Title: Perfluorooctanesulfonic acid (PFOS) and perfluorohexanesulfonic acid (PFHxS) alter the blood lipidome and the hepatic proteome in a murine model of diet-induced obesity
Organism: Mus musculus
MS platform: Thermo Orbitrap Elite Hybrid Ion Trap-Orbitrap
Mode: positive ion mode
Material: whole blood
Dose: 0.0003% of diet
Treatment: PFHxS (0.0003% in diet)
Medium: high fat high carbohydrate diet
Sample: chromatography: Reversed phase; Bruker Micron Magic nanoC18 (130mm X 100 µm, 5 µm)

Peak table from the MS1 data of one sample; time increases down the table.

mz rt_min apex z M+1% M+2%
354.641 42.59 1.2e3 - - -
354.599 42.59 1.1e3 - - -
354.536 42.59 7.7e2 - - -
354.676 42.61 1.8e3 - - -
354.759 42.61 1.7e3 - - -
355.470 42.61 1.3e3 1 39 -
355.416 42.61 1.2e3 - - -
354.571 42.61 1.0e3 - - -
563.125 42.64 2.7e3 - - -
355.426 42.64 1.7e3 - - -
355.352 42.64 1.7e3 - - -
355.559 42.64 1.4e3 - - -
355.579 42.64 1.2e3 - - -
355.345 42.64 1.2e3 - - -
354.585 42.64 1.1e3 - - -
355.626 42.64 7.1e2 - - -
355.674 42.64 6.7e2 - - -
354.609 42.67 1.6e3 - - -
355.547 42.67 1.2e3 - - -
354.724 42.70 7.3e2 - - -
788.616 42.78 2.9e3 1 51 -
639.070 42.78 2.9e3 - - -
536.966 42.78 2.7e3 - - -
634.648 42.78 1.9e3 1 55 -
537.534 42.78 1.8e3 - - -
635.128 42.78 1.8e3 - - -
609.987 42.78 1.7e3 - - -
776.231 42.78 1.2e3 1 56 -
714.090 42.78 1.1e3 - - -
729.139 42.78 1.0e3 - - -
421.992 42.78 9.1e2 - - -
404.986 42.78 9.0e2 - - -
458.971 42.78 8.0e2 - - -
685.005 42.78 7.9e2 - - -
395.100 42.78 7.2e2 - - -
579.104 42.83 9.8e3 1 39 31
369.351 42.83 6.6e3 1 28 -
855.205 42.83 6.5e3 1 62 60
639.627 42.83 6.3e3 1 48 -
782.568 42.83 6.1e3 1 46 -
758.568 42.83 5.4e3 1 48 -
786.599 42.83 4.7e3 1 44 -
402.988 42.83 3.3e3 - - -
565.565 42.83 3.2e3 1 39 -
619.097 42.83 2.9e3 1 55 -
383.102 42.83 2.3e3 - - -
1154.279 42.83 2.0e3 1 60 -
840.441 42.83 1.5e3 - - -
513.143 42.83 1.4e3 - - -
1073.307 42.83 1.3e3 1 83 75
384.951 42.83 1.1e3 - - -
595.583 42.83 1.1e3 - - -
531.101 42.83 8.9e2 - - -
684.007 42.83 8.6e2 - - -
427.074 42.83 8.6e2 - - -
695.132 42.83 8.1e2 - - -
774.600 42.83 7.9e2 - - -
476.039 42.83 7.6e2 - - -
443.334 42.83 7.5e2 - - -
1192.304 42.83 7.3e2 - - -
405.979 42.83 6.9e2 - - -
771.077 42.83 6.7e2 - - -
799.181 42.88 9.5e3 1 76 52
623.040 42.88 9.5e3 1 53 32
1116.284 42.88 8.5e3 - - -
765.155 42.88 5.8e3 1 64 45
447.099 42.88 5.4e3 1 27 -
760.200 42.88 3.9e3 1 74 55
1151.280 42.88 3.6e3 - - -
850.250 42.88 3.4e3 1 68 59
368.992 42.88 2.8e3 - - -
595.136 42.88 2.6e3 1 39 -
369.989 42.88 2.3e3 - - -
1021.238 42.88 2.2e3 1 79 58
727.142 42.88 2.2e3 - - -
1265.323 42.88 2.0e3 1 26 -
924.269 42.88 2.0e3 - - -
1146.325 42.88 2.0e3 - - -
562.143 42.88 1.9e3 - - -
1003.242 42.88 1.9e3 - - -
1334.345 42.88 1.8e3 - - -
433.047 42.88 1.8e3 - - -
576.159 42.88 1.5e3 - - -
785.145 42.88 1.4e3 1 70 -
553.016 42.88 1.2e3 - - -
469.117 42.88 1.2e3 - - -
1072.306 42.88 1.2e3 - - -
581.084 42.88 1.0e3 - - -
493.014 42.88 1.0e3 - - -
604.157 42.88 9.7e2 - - -
1337.343 42.88 9.2e2 - - -
1023.216 42.88 9.2e2 - - -
1099.256 42.88 9.0e2 - - -
1220.344 42.88 8.4e2 1 99 107
757.025 42.88 7.9e2 - - -
788.109 42.88 6.8e2 - - -
619.134 42.88 6.7e2 - - -
1040.268 42.95 1.3e4 1 63 -
667.175 42.95 8.4e3 1 48 34
651.143 42.95 8.3e3 1 58 31
832.239 42.95 5.4e3 1 70 50
873.200 42.95 3.8e3 1 79 53
1147.325 42.95 3.0e3 1 78 59
702.212 42.95 2.5e3 - - -
725.162 42.95 2.3e3 - - -
925.269 42.95 2.2e3 1 74 -
711.111 42.95 2.1e3 1 63 54
1077.261 42.95 2.0e3 1 89 82
640.071 42.95 1.8e3 1 56 -
679.154 42.95 1.6e3 1 48 -
566.053 42.95 1.3e3 - - -
442.011 42.95 1.3e3 - - -
507.065 42.95 1.1e3 - - -
715.087 42.95 1.0e3 - - -
404.944 42.95 1.0e3 - - -
508.084 42.95 8.0e2 - - -
1172.256 42.95 8.0e2 - - -
492.034 42.95 8.0e2 - - -
535.006 42.95 7.3e2 - - -
406.958 42.95 6.5e2 - - -
420.031 43.02 1.2e3 - - -
581.121 43.02 1.0e3 - - -
355.566 43.02 9.7e2 - - -
745.192 43.02 7.3e2 - - -
385.117 43.02 7.0e2 - - -
355.454 43.08 1.8e3 - - -
413.325 43.08 1.8e3 - - -
354.729 43.08 1.5e3 - - -
355.485 43.08 1.3e3 - - -
361.031 43.08 1.3e3 - - -
354.721 43.08 8.9e2 - - -
354.807 43.12 2.0e3 - - -
354.689 43.12 1.4e3 - - -
355.401 43.12 1.1e3 - - -
354.812 43.12 9.4e2 - - -
355.464 43.17 1.4e3 - - -
354.659 43.17 1.2e3 - - -
355.585 43.17 9.9e2 - - -
355.393 43.17 8.6e2 - - -
354.772 43.20 1.1e3 - - -
354.584 43.20 6.6e2 - - -
449.121 43.20 6.6e2 - - -
469.081 43.25 8.9e3 1 30 17
629.194 43.25 3.9e3 - - -
630.191 43.25 2.9e3 - - -
383.044 43.25 8.4e2 - - -
355.552 43.28 1.2e3 - - -
355.444 43.30 1.3e3 - - -
354.544 43.30 9.6e2 - - -
355.701 43.30 7.6e2 - - -
355.332 43.35 1.6e3 3 44 -
354.701 43.35 1.2e3 - - -
355.523 43.35 1.2e3 - - -
545.115 43.35 9.3e2 - - -
519.102 43.35 9.3e2 - - -
1300.318 43.35 8.6e2 1 99 -
409.115 43.38 3.0e3 - - -
546.096 43.38 1.8e3 - - -
857.184 43.38 1.3e3 - - -
354.735 43.38 1.1e3 - - -
354.478 43.38 1.0e3 - - -
458.084 43.38 7.0e2 - - -
566.569 43.38 6.5e2 - - -
483.133 43.42 5.1e3 1 36 22
369.122 43.42 3.5e3 - - -
1153.280 43.42 3.0e3 - - -
1225.299 43.42 1.2e3 - - -
507.106 43.42 1.2e3 - - -
353.268 43.45 3.0e3 - - -
354.740 43.45 1.2e3 - - -
355.358 43.45 9.8e2 - - -
355.541 43.45 9.3e2 - - -
784.186 43.45 7.6e2 - - -
354.790 43.45 6.9e2 - - -
354.749 43.49 1.2e3 - - -
354.758 43.49 8.9e2 - - -
803.159 43.49 7.7e2 - - -
355.619 43.49 7.2e2 - - -
1302.317 43.49 6.9e2 - - -
931.223 43.53 2.3e3 - - -
354.710 43.53 1.5e3 - - -
370.122 43.53 8.5e2 - - -
354.191 43.53 8.3e2 - - -
858.184 43.53 7.9e2 - - -
782.187 43.56 2.4e3 1 66 -
355.590 43.56 1.0e3 - - -
777.231 43.56 9.5e2 - - -
581.083 43.56 7.8e2 - - -
354.552 43.56 7.1e2 - - -
628.193 43.58 8.9e3 - - -
640.630 43.58 1.9e3 - - -
595.136 43.58 1.4e3 - - -
354.679 43.58 1.2e3 - - -
631.191 43.58 1.1e3 - - -
411.173 43.58 6.8e2 - - -
929.224 43.62 3.6e3 1 91 -
603.156 43.62 2.9e3 1 43 26
354.613 43.62 1.4e3 - - -
453.219 43.62 8.6e2 - - -
802.161 43.62 8.3e2 - - -
